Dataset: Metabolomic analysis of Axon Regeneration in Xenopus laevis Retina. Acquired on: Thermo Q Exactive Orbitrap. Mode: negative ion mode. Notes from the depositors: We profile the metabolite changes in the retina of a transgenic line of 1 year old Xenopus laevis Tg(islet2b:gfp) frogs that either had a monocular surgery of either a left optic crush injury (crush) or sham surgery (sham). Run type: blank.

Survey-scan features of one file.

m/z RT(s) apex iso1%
180.9722 874 3.3e4 -
146.9649 874 3.0e4 -
129.9746 874 3.0e4 -
157.8714 874 2.9e4 -
119.0338 874 2.8e4 -
127.0001 874 2.8e4 -
437.6871 874 2.8e4 -
159.8442 874 2.6e4 -
157.8702 874 2.3e4 -
209.8332 874 2.2e4 -
136.8608 874 2.2e4 -
125.8991 874 2.2e4 -
223.8490 874 2.1e4 -
119.9458 874 2.0e4 -
128.9584 874 1.8e4 -
248.9603 874 1.6e4 -
178.8796 874 1.5e4 -
125.8979 874 1.5e4 -
164.8385 874 1.4e4 -
173.8950 874 1.3e4 -
159.8684 874 1.3e4 -
102.9555 874 1.3e4 -
445.6752 874 1.3e4 -
158.8457 874 1.3e4 -
197.8020 874 1.2e4 -
469.7123 874 1.2e4 -
138.8590 874 1.1e4 -
163.8383 874 1.0e4 -
179.8411 874 9.8e3 -
172.9933 874 8.5e3 -
471.7094 874 8.2e3 -
169.8731 874 8.0e3 -
170.9433 874 7.9e3 -
140.9117 874 7.9e3 -
177.8440 874 7.7e3 -
223.7982 874 7.7e3 -
199.7993 874 7.5e3 -
138.9199 874 7.0e3 -
256.8217 874 6.9e3 -
258.8188 874 6.5e3 -
148.9487 874 6.5e3 -
179.9019 874 6.0e3 -
189.9308 874 5.7e3 -
127.8962 874 5.6e3 -
197.8002 874 5.1e3 -
152.9356 874 5.1e3 -
316.9477 874 5.0e3 -
121.9428 874 4.8e3 -
238.9314 874 4.7e3 -
203.9465 874 4.7e3 -
182.9293 874 4.6e3 -
157.8618 874 4.5e3 -
163.8460 874 4.5e3 -
197.9626 874 4.4e3 -
140.9169 874 4.4e3 -
330.9636 874 4.3e3 -
187.8603 874 4.1e3 -
196.9463 874 4.0e3 -
150.8857 874 4.0e3 -
182.0217 874 4.0e3 -
167.9309 874 3.8e3 -
142.9087 874 3.8e3 -
217.8595 874 3.7e3 -
181.8381 874 3.6e3 -
297.1529 874 3.5e3 -
183.8888 874 3.5e3 -
156.9112 874 3.3e3 -
193.9178 874 3.2e3 -
435.6916 874 3.2e3 -
264.9344 874 3.1e3 -
131.0351 874 3.0e3 -
170.8699 874 3.0e3 -
172.9404 874 2.9e3 -
150.9460 874 2.8e3 -
254.9970 874 2.7e3 -
116.9713 874 2.7e3 -
226.9656 874 2.6e3 -
154.9327 874 2.5e3 -
206.9440 874 2.4e3 -
199.7972 874 2.4e3 -
139.8959 874 2.2e3 -
340.6833 874 2.2e3 -
265.9505 874 2.2e3 -
165.9389 874 2.2e3 -
178.8146 874 2.1e3 -
87.7005 874 2.0e3 -
145.9487 874 1.9e3 -
112.9815 874 1.9e3 -
211.8303 874 1.8e3 -
197.8345 874 1.8e3 -
228.9027 874 1.8e3 -
306.9191 874 1.7e3 -
188.9710 874 1.7e3 -
260.8159 874 1.7e3 -
215.8680 874 1.6e3 -
280.0699 874 1.5e3 -
70.9447 874 1.5e3 -
165.8935 874 1.5e3 -
144.0342 874 1.4e3 -
110.9745 874 1.3e3 -
186.8634 874 1.2e3 -
312.1720 874 1.2e3 -
116.9273 876 4.2e4 -
222.8109 876 1.5e4 -
197.8120 876 1.3e4 -
182.9878 876 6.9e3 -
202.8019 876 6.2e3 -
172.0904 876 4.2e3 -
160.8383 876 4.2e3 -
166.8356 876 3.7e3 -
190.9569 876 3.6e3 -
162.8353 876 3.4e3 -
150.9405 876 3.4e3 -
423.2069 876 3.4e3 -
208.0586 876 3.3e3 -
115.0024 876 2.6e3 -
326.1876 876 2.2e3 -
130.8881 876 2.2e3 -
108.9007 876 2.2e3 -
256.9940 876 1.9e3 -
230.9527 876 1.7e3 -
195.7371 876 1.7e3 -
168.8312 876 1.7e3 -
176.8165 876 1.7e3 -
216.9367 876 1.6e3 -
384.9353 876 1.5e3 -
237.8610 876 1.4e3 -
160.9751 876 1.4e3 -
789.2964 876 1.4e3 -
527.6468 876 1.3e3 -
110.8978 876 1.3e3 -
195.8384 876 1.2e3 -
159.9784 876 1.2e3 -
151.8731 876 1.2e3 -
231.9835 876 1.1e3 -
272.0620 876 1.1e3 -
91.8757 876 1.1e3 -
166.9146 876 9.7e2 -
335.9983 876 9.6e2 -
136.8906 878 3.7e4 -
135.8936 878 1.3e4 -
132.8990 878 6.2e3 -
138.8889 878 1.3e3 -
87.6974 878 1.1e3 -
179.8915 880 2.7e4 -
160.9173 880 1.0e4 -
156.0556 880 6.2e3 -
173.8566 880 3.2e3 -
154.8677 880 2.8e3 -
314.9709 880 1.0e3 -
162.8413 890 5.6e3 -
197.8361 890 2.4e3 -
172.0830 892 2.1e4 -
160.9173 892 1.9e4 -
195.8053 892 1.2e4 -
197.8116 892 1.1e4 -
224.9985 892 2.6e3 -
439.6841 895 4.6e4 -
441.6811 895 4.6e4 -
198.8077 895 4.4e4 -
437.6872 895 1.8e4 -
180.9723 895 1.8e4 -
259.8162 895 1.7e4 -
127.0001 895 1.3e4 -
197.9626 895 4.6e3 -
443.6782 896 2.8e4 -
164.8356 896 2.2e4 -
127.8962 896 5.7e3 -
